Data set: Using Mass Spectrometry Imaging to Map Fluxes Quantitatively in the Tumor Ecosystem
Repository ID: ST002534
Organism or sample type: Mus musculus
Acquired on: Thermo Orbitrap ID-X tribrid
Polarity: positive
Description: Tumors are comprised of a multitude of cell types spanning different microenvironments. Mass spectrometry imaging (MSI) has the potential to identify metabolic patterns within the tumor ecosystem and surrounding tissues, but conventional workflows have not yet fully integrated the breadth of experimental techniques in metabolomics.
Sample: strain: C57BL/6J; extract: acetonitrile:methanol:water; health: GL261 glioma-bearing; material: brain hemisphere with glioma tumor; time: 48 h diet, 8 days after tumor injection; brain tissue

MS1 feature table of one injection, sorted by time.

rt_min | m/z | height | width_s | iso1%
2.16 | 137.071 | 2.4e3 | 24 | -
2.16 | 131.162 | 2.2e3 | 16 | -
2.16 | 164.107 | 2.0e3 | 22 | -
2.16 | 601.471 | 2.0e3 | 16 | -
2.19 | 104.071 | 4.1e4 | 24 | -
2.19 | 226.180 | 2.0e4 | 24 | -
2.19 | 576.411 | 1.7e4 | 26 | 39
2.19 | 468.390 | 1.2e4 | 22 | 29
2.19 | 228.196 | 1.1e4 | 22 | -
2.19 | 112.051 | 9.8e3 | 20 | -
2.19 | 123.100 | 9.1e3 | 15 | -
2.19 | 664.463 | 8.8e3 | 20 | -
2.19 | 118.065 | 7.2e3 | 36 | -
2.19 | 132.066 | 6.8e3 | 13 | -
2.19 | 363.310 | 6.0e3 | 22 | -
2.19 | 621.440 | 5.4e3 | 22 | -
2.19 | 113.107 | 5.3e3 | 13 | -
2.19 | 87.044 | 4.9e3 | 24 | -
2.19 | 188.037 | 4.6e3 | 11 | -
2.19 | 571.432 | 4.1e3 | 32 | -
2.19 | 198.185 | 3.8e3 | 17 | -
2.19 | 109.076 | 3.7e3 | 23 | -
2.19 | 692.601 | 3.3e3 | 19 | -
2.19 | 584.473 | 3.0e3 | 17 | -
2.19 | 138.066 | 2.8e3 | 13 | -
2.19 | 212.164 | 2.4e3 | 13 | -
2.19 | 215.139 | 2.1e3 | 9 | -
2.19 | 173.080 | 2.1e3 | 28 | -
2.19 | 275.258 | 2.1e3 | 17 | -
2.19 | 107.070 | 2.1e3 | 13 | -
2.22 | 212.092 | 5.1e4 | 19 | 7
2.22 | 114.055 | 1.6e4 | 15 | -
2.22 | 95.060 | 9.6e3 | 35 | -
2.22 | 201.039 | 8.9e3 | 9 | -
2.22 | 80.045 | 7.3e3 | 13 | -
2.22 | 118.123 | 6.0e3 | 9 | -
2.22 | 146.027 | 5.5e3 | 17 | -
2.22 | 163.133 | 4.1e3 | 15 | -
2.25 | 83.060 | 8.0e3 | 23 | -
2.25 | 280.154 | 7.1e3 | 19 | -
